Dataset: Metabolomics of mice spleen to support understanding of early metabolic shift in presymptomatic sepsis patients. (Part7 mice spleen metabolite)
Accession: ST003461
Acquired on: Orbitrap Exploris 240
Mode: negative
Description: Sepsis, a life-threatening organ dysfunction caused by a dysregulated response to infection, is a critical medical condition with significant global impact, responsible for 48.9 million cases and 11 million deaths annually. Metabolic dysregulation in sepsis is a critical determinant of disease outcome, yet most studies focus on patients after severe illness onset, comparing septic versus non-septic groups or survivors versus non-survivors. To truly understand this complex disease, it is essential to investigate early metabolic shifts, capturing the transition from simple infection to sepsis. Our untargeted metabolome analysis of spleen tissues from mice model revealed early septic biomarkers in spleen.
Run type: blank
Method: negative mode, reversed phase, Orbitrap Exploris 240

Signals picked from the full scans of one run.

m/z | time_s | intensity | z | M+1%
100.934 | 4 | 7.9e5 | - | -
203.886 | 4 | 1.1e5 | - | -
207.837 | 6 | 2.5e5 | - | -
205.840 | 7 | 2.8e5 | - | -
201.889 | 7 | 1.8e5 | - | -
161.850 | 7 | 1.2e5 | - | -
211.918 | 7 | 6.0e5 | - | -
213.915 | 7 | 2.0e5 | - | -
163.847 | 7 | 1.2e5 | - | -
167.928 | 8 | 3.6e5 | - | -
221.947 | 9 | 9.4e5 | - | -
169.925 | 9 | 1.1e5 | - | -
177.957 | 9 | 5.0e5 | 1 | 4
152.979 | 10 | 2.3e5 | - | -
145.931 | 11 | 2.3e6 | 1 | 2
304.869 | 11 | 2.5e5 | 1 | 14
656.715 | 11 | 2.1e5 | 1 | 34
143.935 | 11 | 1.5e5 | - | -
233.931 | 11 | 1.5e5 | - | -
187.942 | 12 | 5.5e5 | - | -
348.859 | 12 | 2.4e5 | - | -
239.903 | 12 | 2.3e5 | - | -
511.793 | 12 | 2.2e5 | 1 | 22
465.787 | 12 | 2.0e5 | 1 | 31
274.859 | 12 | 1.1e5 | - | -
146.939 | 12 | 2.5e6 | - | -
102.949 | 12 | 8.2e5 | 1 | 3
308.864 | 12 | 1.9e5 | - | -
144.943 | 12 | 1.6e5 | - | -
494.790 | 12 | 1.4e5 | 1 | 29
482.790 | 12 | 1.0e5 | - | -
349.868 | 12 | 1.0e5 | - | -
190.928 | 13 | 1.5e6 | - | -
336.859 | 13 | 6.4e5 | 1 | 8
98.907 | 13 | 3.9e5 | - | -
180.900 | 13 | 3.4e5 | - | -
136.910 | 13 | 2.2e5 | - | -
344.866 | 13 | 2.2e5 | - | -
307.856 | 13 | 2.0e5 | - | -
100.905 | 13 | 1.2e5 | - | -
182.897 | 13 | 1.1e5 | - | -
132.868 | 16 | 1.7e6 | - | -
134.865 | 16 | 1.6e6 | - | -
155.874 | 16 | 7.3e5 | - | -
157.872 | 16 | 5.4e5 | - | -
136.863 | 16 | 5.3e5 | - | -
326.830 | 16 | 2.2e5 | - | -
232.764 | 16 | 1.9e5 | - | -
170.871 | 16 | 1.6e5 | - | -
126.881 | 16 | 1.4e5 | - | -
159.869 | 16 | 1.3e5 | - | -
172.868 | 16 | 1.0e5 | - | -
234.761 | 18 | 1.5e5 | - | -
334.838 | 18 | 1.3e5 | - | -
196.941 | 18 | 1.2e5 | - | -
230.766 | 19 | 1.3e5 | - | -
198.936 | 21 | 9.7e5 | - | -
197.940 | 21 | 1.1e5 | - | -
154.947 | 21 | 1.5e5 | - | -
463.794 | 23 | 1.1e5 | - | -
112.986 | 27 | 4.0e5 | - | -
125.873 | 27 | 1.1e6 | - | -
170.941 | 29 | 2.8e5 | - | -
461.795 | 29 | 1.2e5 | - | -
112.986 | 31 | 4.5e5 | - | -
207.931 | 32 | 8.6e5 | 1 | 3
123.902 | 32 | 1.5e5 | - | -
116.929 | 34 | 1.8e5 | - | -
315.864 | 34 | 1.1e5 | - | -
112.986 | 38 | 4.7e5 | - | -
116.928 | 40 | 2.0e5 | - | -
135.902 | 41 | 1.9e6 | - | -
197.902 | 41 | 6.4e5 | 1 | 2
133.907 | 41 | 1.2e5 | - | -
112.986 | 45 | 5.5e5 | - | -
68.996 | 46 | 3.2e5 | - | -
116.929 | 48 | 2.1e5 | - | -
112.986 | 55 | 5.8e5 | - | -
225.897 | 57 | 2.4e6 | - | -
135.902 | 57 | 2.1e6 | - | -
129.936 | 57 | 3.5e5 | - | -
100.934 | 57 | 3.4e5 | - | -
116.929 | 57 | 2.6e5 | - | -
123.902 | 57 | 2.1e5 | - | -
223.902 | 57 | 1.4e5 | - | -
173.926 | 57 | 1.4e5 | - | -
144.923 | 57 | 1.3e5 | - | -
293.885 | 57 | 1.0e5 | - | -
248.904 | 57 | 1.0e5 | - | -
85.947 | 57 | 1.0e5 | - | -
235.926 | 60 | 2.2e6 | 1 | 5
174.956 | 60 | 1.3e6 | 1 | 3
146.961 | 60 | 2.6e5 | - | -
320.886 | 60 | 1.5e5 | - | -
199.899 | 61 | 2.3e5 | - | -
179.936 | 61 | 1.7e5 | - | -
116.929 | 62 | 2.0e5 | - | -
112.986 | 64 | 6.1e5 | - | -
197.808 | 67 | 9.3e6 | - | -
195.811 | 67 | 7.8e6 | - | -
207.837 | 67 | 5.5e6 | 1 | 2
205.840 | 67 | 5.5e6 | - | -
199.805 | 67 | 4.4e6 | - | -
125.873 | 67 | 3.4e6 | 1 | 2
215.868 | 67 | 3.1e6 | 1 | 2
161.850 | 67 | 2.3e6 | - | -
163.847 | 67 | 2.2e6 | - | -
162.839 | 67 | 9.9e5 | 1 | 3
160.842 | 67 | 9.9e5 | - | -
201.802 | 67 | 8.8e5 | - | -
165.844 | 67 | 7.0e5 | - | -
193.816 | 67 | 4.8e5 | - | -
187.874 | 67 | 4.2e5 | - | -
129.867 | 67 | 3.5e5 | - | -
177.845 | 67 | 3.4e5 | - | -
255.822 | 67 | 3.1e5 | - | -
219.863 | 67 | 3.1e5 | - | -
179.842 | 67 | 3.1e5 | - | -
257.819 | 67 | 3.0e5 | - | -
203.844 | 67 | 3.0e5 | - | -
189.871 | 67 | 2.5e5 | - | -
211.831 | 67 | 2.3e5 | - | -
218.817 | 67 | 2.2e5 | - | -
220.814 | 67 | 2.2e5 | - | -
143.884 | 67 | 1.9e5 | - | -
123.878 | 67 | 1.8e5 | - | -
228.846 | 67 | 1.6e5 | - | -
273.827 | 67 | 1.3e5 | - | -
159.854 | 67 | 1.2e5 | - | -
275.824 | 67 | 1.2e5 | - | -
230.843 | 67 | 1.1e5 | - | -
145.881 | 67 | 1.1e5 | - | -
206.839 | 67 | 1.1e5 | - | -
181.839 | 67 | 1.0e5 | - | -
219.845 | 68 | 4.8e5 | - | -
112.986 | 68 | 4.5e5 | - | -
221.842 | 68 | 3.1e5 | - | -
213.873 | 68 | 1.6e5 | - | -
259.816 | 68 | 1.4e5 | - | -
251.787 | 68 | 1.1e5 | - | -
265.851 | 68 | 1.0e5 | - | -
178.815 | 69 | 1.8e5 | - | -
176.817 | 69 | 1.1e5 | - | -
135.902 | 71 | 1.9e6 | - | -
123.902 | 71 | 1.9e5 | - | -
153.913 | 71 | 1.8e5 | - | -
129.936 | 72 | 4.7e5 | - | -
116.928 | 72 | 3.0e5 | - | -
252.916 | 72 | 2.0e5 | - | -
144.923 | 72 | 2.0e5 | - | -
173.926 | 72 | 1.7e5 | - | -
242.887 | 72 | 1.6e5 | - | -
85.947 | 72 | 1.5e5 | - | -
119.908 | 72 | 1.3e5 | - | -
151.077 | 73 | 2.8e5 | - | -
89.024 | 73 | 2.4e5 | - | -
112.986 | 74 | 6.1e5 | - | -
116.928 | 75 | 2.4e5 | - | -
178.978 | 84 | 1.3e6 | - | -
206.973 | 84 | 1.0e6 | 1 | 5
132.868 | 84 | 9.0e5 | - | -
112.986 | 84 | 8.1e5 | 1 | 4
134.865 | 84 | 7.4e5 | - | -
68.996 | 84 | 4.8e5 | - | -
155.874 | 84 | 4.7e5 | - | -
215.160 | 84 | 4.2e5 | 1 | 8
157.872 | 84 | 3.2e5 | - | -
162.839 | 84 | 2.9e5 | - | -
160.842 | 84 | 2.9e5 | - | -
136.863 | 84 | 2.5e5 | - | -
136.910 | 84 | 2.3e5 | - | -
180.973 | 84 | 2.0e5 | - | -
152.120 | 84 | 2.0e5 | - | -
239.903 | 84 | 2.0e5 | - | -
126.881 | 84 | 2.0e5 | - | -
170.871 | 84 | 1.8e5 | - | -
134.988 | 84 | 1.4e5 | - | -
128.878 | 84 | 1.3e5 | - | -
256.955 | 84 | 1.3e5 | - | -
172.868 | 84 | 1.3e5 | - | -
210.885 | 84 | 9.9e4 | - | -
344.866 | 84 | 1.3e5 | 1 | 19
187.861 | 84 | 9.9e4 | - | -
235.926 | 93 | 4.5e6 | 1 | 5
225.897 | 93 | 3.5e6 | 1 | 3
145.931 | 93 | 3.4e6 | 1 | 2
135.902 | 93 | 2.9e6 | 1 | 1
207.931 | 93 | 9.8e5 | - | -
68.996 | 93 | 5.0e5 | - | -
233.931 | 93 | 2.8e5 | - | -
163.941 | 93 | 2.5e5 | - | -
116.929 | 93 | 2.5e5 | - | -
162.893 | 93 | 2.3e5 | - | -
123.902 | 93 | 2.2e5 | - | -
143.935 | 93 | 2.1e5 | - | -
223.902 | 93 | 1.9e5 | - | -
303.913 | 93 | 1.9e5 | - | -
160.893 | 93 | 1.8e5 | - | -
133.907 | 93 | 1.8e5 | - | -
248.904 | 93 | 1.7e5 | - | -
179.936 | 93 | 1.6e5 | - | -
352.854 | 93 | 1.6e5 | - | -
159.894 | 93 | 1.5e5 | - | -
293.885 | 93 | 1.3e5 | - | -
156.895 | 93 | 1.2e5 | - | -
91.912 | 93 | 1.2e5 | - | -
463.794 | 93 | 1.2e5 | - | -
315.864 | 93 | 1.1e5 | - | -
190.888 | 93 | 1.0e5 | - | -
161.894 | 93 | 9.9e4 | - | -
112.986 | 93 | 8.4e5 | - | -
89.024 | 93 | 3.3e5 | 1 | 5
465.787 | 93 | 1.4e5 | - | -
461.795 | 93 | 1.0e5 | 1 | 23
68.996 | 96 | 4.2e5 | - | -
116.928 | 99 | 2.2e5 | - | -
116.928 | 101 | 2.1e5 | - | -
125.873 | 107 | 1.6e6 | - | -
116.929 | 107 | 2.2e5 | - | -
123.902 | 110 | 1.6e5 | - | -
68.996 | 114 | 4.1e5 | - | -
89.024 | 115 | 3.0e5 | - | -
112.986 | 116 | 7.3e5 | - | -
125.873 | 118 | 1.7e6 | - | -
129.867 | 118 | 1.8e5 | - | -
197.808 | 118 | 1.1e5 | - | -
68.996 | 120 | 3.6e5 | - | -
116.928 | 124 | 2.2e5 | - | -
89.024 | 127 | 2.9e5 | - | -
125.873 | 127 | 1.8e6 | - | -
100.934 | 127 | 3.5e5 | - | -
116.929 | 127 | 2.5e5 | - | -
195.811 | 127 | 1.1e5 | - | -
135.902 | 128 | 1.7e6 | - | -
134.865 | 130 | 2.8e5 | - | -
135.902 | 132 | 1.8e6 | - | -
123.902 | 132 | 1.8e5 | - | -
143.884 | 134 | 1.2e5 | - | -
125.873 | 135 | 1.7e6 | 1 | 3
207.837 | 135 | 6.8e5 | - | -
100.934 | 135 | 3.2e5 | - | -
163.847 | 135 | 2.6e5 | 1 | 3
161.850 | 135 | 2.5e5 | - | -
112.986 | 141 | 6.0e5 | - | -
89.024 | 141 | 2.6e5 | - | -
116.929 | 142 | 2.6e5 | - | -
112.986 | 145 | 6.2e5 | - | -
68.996 | 145 | 3.7e5 | - | -
102.949 | 145 | 2.9e5 | - | -
134.865 | 150 | 2.5e5 | - | -
112.986 | 151 | 6.1e5 | - | -
68.996 | 151 | 3.5e5 | - | -
145.931 | 151 | 1.7e6 | - | -
116.929 | 152 | 2.8e5 | - | -
89.024 | 156 | 2.8e5 | - | -
123.902 | 156 | 1.7e5 | - | -
112.986 | 160 | 6.0e5 | - | -
123.902 | 162 | 1.9e5 | - | -
102.949 | 163 | 2.9e5 | - | -
116.928 | 166 | 2.6e5 | - | -
100.934 | 166 | 2.2e5 | - | -
265.890 | 166 | 1.1e5 | - | -
112.986 | 168 | 6.1e5 | - | -
123.902 | 170 | 1.7e5 | - | -
135.902 | 172 | 1.9e6 | - | -
116.928 | 173 | 2.7e5 | - | -
123.902 | 173 | 1.8e5 | - | -
135.902 | 175 | 1.8e6 | - | -
125.873 | 175 | 1.6e6 | - | -
89.024 | 177 | 2.8e5 | - | -
112.986 | 178 | 6.1e5 | - | -
68.996 | 178 | 3.6e5 | - | -
145.931 | 180 | 1.7e6 | - | -
129.936 | 182 | 6.4e5 | 1 | 4
116.928 | 182 | 3.8e5 | - | -
144.923 | 182 | 3.0e5 | 1 | 4
173.926 | 182 | 2.3e5 | - | -
119.907 | 182 | 1.9e5 | - | -
85.947 | 182 | 1.9e5 | - | -
101.934 | 182 | 1.3e5 | - | -
135.902 | 185 | 2.0e6 | - | -
145.931 | 188 | 1.7e6 | - | -
116.928 | 189 | 2.7e5 | - | -
135.902 | 192 | 2.0e6 | - | -
125.873 | 192 | 1.7e6 | - | -
112.986 | 193 | 6.5e5 | - | -
68.996 | 194 | 3.5e5 | - | -
89.024 | 195 | 2.6e5 | - | -
116.928 | 198 | 2.6e5 | - | -
275.919 | 198 | 1.1e5 | - | -
112.986 | 204 | 6.1e5 | - | -
135.902 | 205 | 1.9e6 | - | -
116.929 | 205 | 2.7e5 | - | -
123.902 | 205 | 1.9e5 | - | -
125.873 | 206 | 1.7e6 | - | -
129.867 | 206 | 1.7e5 | - | -
125.873 | 209 | 1.5e6 | - | -
89.024 | 209 | 2.7e5 | - | -
116.928 | 210 | 2.4e5 | - | -
135.902 | 212 | 1.9e6 | - | -
112.986 | 214 | 6.2e5 | - | -
135.902 | 219 | 1.8e6 | - | -
135.902 | 225 | 1.9e6 | - | -
125.873 | 225 | 1.6e6 | - | -
135.902 | 231 | 1.8e6 | - | -
112.986 | 232 | 6.2e5 | - | -
89.024 | 232 | 2.6e5 | - | -
135.902 | 234 | 1.9e6 | - | -
125.873 | 234 | 1.7e6 | - | -
85.947 | 237 | 1.3e5 | - | -
119.908 | 237 | 1.1e5 | - | -
112.986 | 238 | 6.2e5 | - | -
145.931 | 241 | 2.3e6 | - | -
285.073 | 241 | 1.3e6 | - | -
380.224 | 241 | 4.2e5 | 1 | 16
275.044 | 241 | 3.1e5 | - | -
426.230 | 241 | 2.6e5 | - | -
353.060 | 241 | 2.2e5 | 1 | 18
494.218 | 241 | 1.7e5 | - | -
241.083 | 241 | 1.6e5 | - | -
444.011 | 241 | 1.3e5 | 1 | 33
399.065 | 241 | 1.2e5 | 1 | 16
277.041 | 241 | 1.0e5 | - | -
112.986 | 242 | 9.7e5 | - | -
68.996 | 242 | 5.6e5 | - | -
132.868 | 242 | 4.3e5 | - | -
286.081 | 242 | 2.5e5 | - | -
331.078 | 242 | 1.8e5 | 1 | 10
284.066 | 242 | 1.7e5 | - | -
126.881 | 242 | 1.5e5 | - | -
606.944 | 242 | 1.2e5 | 1 | 27
379.218 | 242 | 1.0e5 | - | -
276.052 | 242 | 9.9e4 | - | -
128.878 | 242 | 9.8e4 | - | -
123.902 | 244 | 2.0e5 | - | -
135.902 | 246 | 2.0e6 | - | -
100.934 | 246 | 2.1e5 | - | -
135.902 | 249 | 2.1e6 | - | -
123.878 | 249 | 1.2e5 | - | -
112.986 | 251 | 7.3e5 | - | -
511.793 | 251 | 1.5e5 | - | -
656.715 | 251 | 1.5e5 | 1 | 34
352.853 | 251 | 1.0e5 | - | -
123.902 | 252 | 1.8e5 | - | -
293.885 | 253 | 1.4e5 | - | -
303.913 | 253 | 1.3e5 | - | -
89.024 | 255 | 3.5e5 | - | -
136.863 | 258 | 1.3e5 | - | -
112.986 | 258 | 8.9e5 | - | -
134.865 | 258 | 3.2e5 | - | -
68.996 | 261 | 5.1e5 | - | -
89.024 | 263 | 3.4e5 | 1 | 5
238.875 | 264 | 1.6e5 | - | -
116.928 | 272 | 1.8e5 | - | -
123.902 | 274 | 1.6e5 | - | -
68.996 | 276 | 5.1e5 | - | -
89.024 | 277 | 3.3e5 | - | -
116.929 | 281 | 1.9e5 | - | -
89.024 | 282 | 3.1e5 | - | -
68.996 | 285 | 5.7e5 | - | -
89.024 | 288 | 3.1e5 | - | -
89.024 | 300 | 3.0e5 | - | -
125.873 | 302 | 1.7e6 | 1 | 3
100.934 | 302 | 5.4e5 | - | -
129.936 | 302 | 3.4e5 | - | -
163.847 | 302 | 2.9e5 | - | -
161.850 | 302 | 2.9e5 | - | -
173.926 | 302 | 1.7e5 | - | -
144.923 | 302 | 1.7e5 | - | -
123.902 | 302 | 1.6e5 | - | -
119.908 | 302 | 1.2e5 | - | -
228.846 | 302 | 1.1e5 | - | -
85.947 | 302 | 1.1e5 | - | -
283.856 | 302 | 1.0e5 | - | -
102.949 | 312 | 3.7e5 | - | -
167.928 | 314 | 1.6e5 | - | -
219.845 | 318 | 2.7e5 | - | -
221.842 | 319 | 1.9e5 | - | -
125.873 | 320 | 1.7e6 | - | -
205.840 | 320 | 7.3e5 | 1 | 2
209.834 | 320 | 2.5e5 | - | -
195.811 | 320 | 1.1e5 | - | -
123.878 | 320 | 1.1e5 | - | -
197.808 | 321 | 1.7e5 | - | -
119.908 | 321 | 1.1e5 | - | -
165.844 | 321 | 1.0e5 | - | -
89.024 | 323 | 3.0e5 | - | -
148.879 | 324 | 1.2e5 | - | -
229.874 | 325 | 2.8e5 | - | -
231.871 | 325 | 1.0e5 | - | -
326.830 | 326 | 1.7e5 | - | -
211.918 | 328 | 3.3e5 | - | -
201.889 | 328 | 1.5e5 | - | -
123.878 | 328 | 1.1e5 | - | -
128.878 | 330 | 1.9e5 | - | -
638.916 | 331 | 1.3e5 | 1 | 38
334.961 | 331 | 1.1e5 | - | -
444.168 | 331 | 6.1e6 | 1 | 27
490.174 | 331 | 3.6e6 | 1 | 22
317.044 | 331 | 2.9e6 | - | -
